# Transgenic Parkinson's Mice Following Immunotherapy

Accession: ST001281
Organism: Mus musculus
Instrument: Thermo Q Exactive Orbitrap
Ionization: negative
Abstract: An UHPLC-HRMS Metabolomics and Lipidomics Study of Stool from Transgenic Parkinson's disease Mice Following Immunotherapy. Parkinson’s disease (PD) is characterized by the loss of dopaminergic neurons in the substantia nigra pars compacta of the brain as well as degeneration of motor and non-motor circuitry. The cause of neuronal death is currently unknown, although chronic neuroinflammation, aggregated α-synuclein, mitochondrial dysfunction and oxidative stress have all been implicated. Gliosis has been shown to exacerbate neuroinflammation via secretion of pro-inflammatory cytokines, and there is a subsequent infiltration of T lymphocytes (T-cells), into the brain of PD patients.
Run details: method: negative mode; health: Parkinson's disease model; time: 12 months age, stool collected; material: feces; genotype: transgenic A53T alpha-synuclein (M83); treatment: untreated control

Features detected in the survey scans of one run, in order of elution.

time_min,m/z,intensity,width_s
10.14,384.902,2.7e4,148
10.14,248.927,2.0e4,7
10.14,384.872,1.3e4,4
10.14,611.096,1.3e4,58
10.14,658.144,1.3e4,59
10.14,537.902,1.2e4,5
10.14,385.013,1.7e4,2
10.14,521.033,1.6e4,2
10.14,591.150,1.3e4,86
10.15,936.793,1.3e4,3
10.16,521.009,1.4e4,6
10.16,1060.796,1.2e4,24
10.16,249.000,3.5e4,2
10.16,248.935,1.8e4,17
10.17,512.879,1.5e4,181
10.18,778.618,2.2e4,10
10.18,656.812,1.3e4,46
10.18,846.801,1.2e4,22
10.18,890.800,1.3e4,12
10.22,248.919,2.3e4,3
10.22,384.856,1.6e4,3
10.22,249.003,1.6e4,3
10.22,520.785,1.3e4,3
10.24,384.873,1.7e4,6
10.25,752.602,3.4e4,8
10.25,249.000,3.1e4,2
10.25,248.927,2.4e4,3
10.25,385.012,2.3e4,2
10.25,684.615,1.3e4,8
10.25,227.013,1.3e4,2
10.26,520.800,2.4e4,6
10.28,356.105,2.1e4,2
10.28,248.990,1.5e4,6
10.30,248.920,2.9e4,2
10.30,384.857,2.1e4,2
10.33,520.846,1.8e4,55
10.33,384.895,1.7e4,23
10.36,248.973,6.6e4,5
10.36,248.931,1.7e4,7
10.36,792.937,1.4e4,4
10.37,908.778,1.3e4,111
10.38,1094.657,1.5e4,9
10.38,248.985,1.4e4,11
10.39,959.685,4.0e4,10
10.40,844.686,3.4e4,9
10.41,248.974,6.0e4,5
10.41,384.851,1.6e4,6
10.41,727.630,1.5e4,9
10.41,520.777,1.4e4,6
10.42,794.613,6.7e4,9
10.42,845.689,2.2e4,9
10.42,248.935,1.3e4,10
10.42,719.859,1.3e4,71
10.43,958.681,6.3e4,9
10.43,782.613,2.5e4,10
10.43,356.105,2.2e4,4
10.44,248.922,3.5e4,9
10.44,714.626,1.3e4,8
10.44,226.945,1.3e4,8
10.44,726.626,2.9e4,9
10.45,520.800,2.0e4,3
10.45,384.865,1.9e4,2
10.50,385.018,2.0e4,6
10.51,792.937,1.4e4,8
10.51,249.002,3.5e4,10
10.51,385.013,2.5e4,16
10.51,227.014,1.4e4,13
10.51,248.914,1.4e4,4
10.52,248.996,3.4e4,4
10.52,1744.684,1.9e4,136
10.53,248.974,6.0e4,11
10.53,248.990,1.5e4,4
10.54,385.005,2.5e4,6
10.54,521.021,2.1e4,7
10.54,384.861,1.9e4,10
10.54,520.790,1.6e4,4
10.54,227.010,1.4e4,4
10.54,520.811,1.3e4,3
10.54,874.699,1.9e4,9
10.55,248.928,2.0e4,5
10.55,384.873,1.5e4,4
10.55,1054.784,1.3e4,34
10.57,356.105,2.0e4,3
10.57,248.985,1.5e4,9
10.58,248.999,2.5e4,4
10.59,248.923,2.7e4,5
10.59,674.860,1.2e4,28
10.60,520.799,2.0e4,5
10.62,248.932,1.4e4,6
10.64,520.877,3.4e4,53
10.65,385.020,1.6e4,3
10.65,520.787,1.5e4,3
10.65,657.074,1.3e4,28
10.65,249.004,2.1e4,3
10.65,384.856,2.0e4,4
10.67,248.998,2.5e4,3
10.67,385.006,1.8e4,3
10.69,864.662,1.5e4,12
10.71,248.935,1.7e4,19
10.72,863.658,4.4e4,12
